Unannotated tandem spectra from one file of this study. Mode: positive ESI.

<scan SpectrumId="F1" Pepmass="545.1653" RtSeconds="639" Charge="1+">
<mass_to_charge>364.075 365.196 366.285 382.343 383.250 424.171 431.319 456.414 482.433 500.387 526.124 527.249 528.203 535.116 536.283 543.578</mass_to_charge>
<relInt>0.05 1.00 0.02 0.02 0.02 0.02 0.02 0.02 0.02 0.02 0.13 0.13 0.06 0.04 0.04 0.02</relInt>
</scan>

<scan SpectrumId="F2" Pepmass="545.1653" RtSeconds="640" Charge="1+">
<mass_to_charge>200.229 303.186 347.135 362.232 363.184 364.188 381.209 422.187 423.275 443.318 482.404 523.651 524.296 525.271 526.326 533.432 541.653 542.784</mass_to_charge>
<relInt>0.17 0.17 0.16 0.19 0.51 0.21 0.31 0.15 0.19 0.18 0.26 0.18 0.83 1.00 0.32 0.27 0.15 0.15</relInt>
</scan>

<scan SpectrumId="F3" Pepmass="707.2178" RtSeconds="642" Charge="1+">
<mass_to_charge>362.050 363.200 506.238 525.200 542.599 543.332 544.335 560.418 584.310 589.386 590.614 591.306 644.120 645.323 686.163 687.323 688.405 695.691</mass_to_charge>
<relInt>0.42 0.33 0.14 0.40 0.18 0.91 0.23 0.14 0.17 0.16 0.15 0.19 0.26 0.35 1.00 0.74 0.32 0.14</relInt>
</scan>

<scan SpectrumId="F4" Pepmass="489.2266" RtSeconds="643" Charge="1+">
<mass_to_charge>293.223 294.223 309.086 310.214 342.307 343.274 357.220 371.297 380.758 428.296 444.126 445.280 452.250 453.365 470.301 471.280 472.227 480.030</mass_to_charge>
<relInt>0.26 0.37 0.16 0.16 0.29 0.24 0.24 0.39 0.17 0.20 0.20 0.31 0.17 0.18 0.88 1.00 0.34 0.25</relInt>
</scan>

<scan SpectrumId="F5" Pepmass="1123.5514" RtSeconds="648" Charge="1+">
<mass_to_charge>995.606 1012.561 1013.567 1060.646 1062.653 1065.651 1077.800 1078.633 1079.610 1080.740 1093.560 1094.645 1095.633 1096.660 1105.036 1105.653 1106.604 1107.601</mass_to_charge>
<relInt>0.04 0.18 0.08 0.04 0.06 0.06 0.11 0.23 0.22 0.06 0.32 0.25 1.00 0.58 0.11 0.73 0.99 0.26</relInt>
</scan>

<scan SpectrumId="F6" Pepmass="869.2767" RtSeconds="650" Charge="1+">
<mass_to_charge>524.243 525.385 543.230 642.427 645.272 656.051 687.390 705.217 706.259 748.556 773.532 807.271 808.417 821.503 847.583 848.396 849.448 850.461</mass_to_charge>
<relInt>0.19 0.10 0.17 0.09 0.09 0.07 0.27 1.00 0.19 0.07 0.14 0.67 0.13 0.10 0.18 0.51 0.29 0.11</relInt>
</scan>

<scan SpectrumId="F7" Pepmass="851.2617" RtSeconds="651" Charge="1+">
<mass_to_charge>347.302 365.231 467.248 509.247 510.341 527.220 528.368 629.276 671.225 672.352 689.276 690.362 731.183 791.323 792.281 832.671 833.349 834.409</mass_to_charge>
<relInt>0.08 0.05 0.04 0.28 0.06 0.32 0.06 0.09 0.43 0.10 1.00 0.24 0.10 0.53 0.13 0.03 0.11 0.04</relInt>
</scan>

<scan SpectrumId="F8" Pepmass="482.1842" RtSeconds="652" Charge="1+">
<mass_to_charge>180.151 302.164 303.183 319.338 321.205 360.981 364.429 368.370 421.307 436.203 437.229 438.306 452.453 463.216 464.279 465.199 472.070 473.492</mass_to_charge>
<relInt>0.13 0.21 0.21 0.43 0.17 0.12 0.13 0.28 0.23 0.16 0.25 0.44 0.13 0.87 1.00 0.53 0.16 0.14</relInt>
</scan>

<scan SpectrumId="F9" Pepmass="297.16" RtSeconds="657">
<mass_to_charge>156.145 162.157 164.192 168.177 208.215 225.151 226.079 229.206 230.150 237.244 250.264 252.133 253.271 260.208 261.223 278.182 279.217 280.213</mass_to_charge>
<relInt>0.08 0.32 0.50 0.15 0.34 0.30 0.48 0.08 0.17 0.12 0.08 0.10 0.18 0.08 0.24 0.54 1.00 0.44</relInt>
</scan>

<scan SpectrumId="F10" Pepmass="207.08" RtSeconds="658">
<mass_to_charge>82.882 86.012 110.097 118.135 122.967 127.980 135.101 144.818 146.091 147.079 149.118 162.137 184.826 186.209 188.171 189.179 190.118 191.240</mass_to_charge>
<relInt>0.08 0.02 0.10 0.10 1.00 0.03 0.13 0.08 0.03 0.20 0.12 0.17 0.07 0.05 0.21 0.69 0.56 0.14</relInt>
</scan>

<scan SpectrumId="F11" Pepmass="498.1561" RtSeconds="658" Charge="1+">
<mass_to_charge>318.191 319.160 349.116 350.121 351.163 352.290 365.217 384.270 387.270 412.954 437.187 453.306 454.339 479.139 480.222 481.275 482.367 488.415</mass_to_charge>
<relInt>0.48 0.41 0.20 0.23 0.36 0.20 0.39 0.29 0.43 0.22 0.26 0.26 0.30 1.00 0.79 0.72 0.31 0.30</relInt>
</scan>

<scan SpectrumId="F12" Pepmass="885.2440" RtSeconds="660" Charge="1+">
<mass_to_charge>542.258 543.349 674.320 689.310 698.589 699.257 719.293 778.166 786.623 791.486 801.870 816.094 823.688 847.994 865.849 866.540 867.411 868.581</mass_to_charge>
<relInt>0.80 0.43 0.27 0.60 0.64 0.32 0.33 0.32 0.30 0.31 0.33 0.32 0.25 0.31 0.31 1.00 0.71 0.34</relInt>
</scan>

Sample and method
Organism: Bacillus
Mass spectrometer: LTQ FT
Run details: material: bacterial colony; method: nanoDESI LTQ FT
Data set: MS/MS networking guided analysis of molecule and gene cluster families - Figure 1
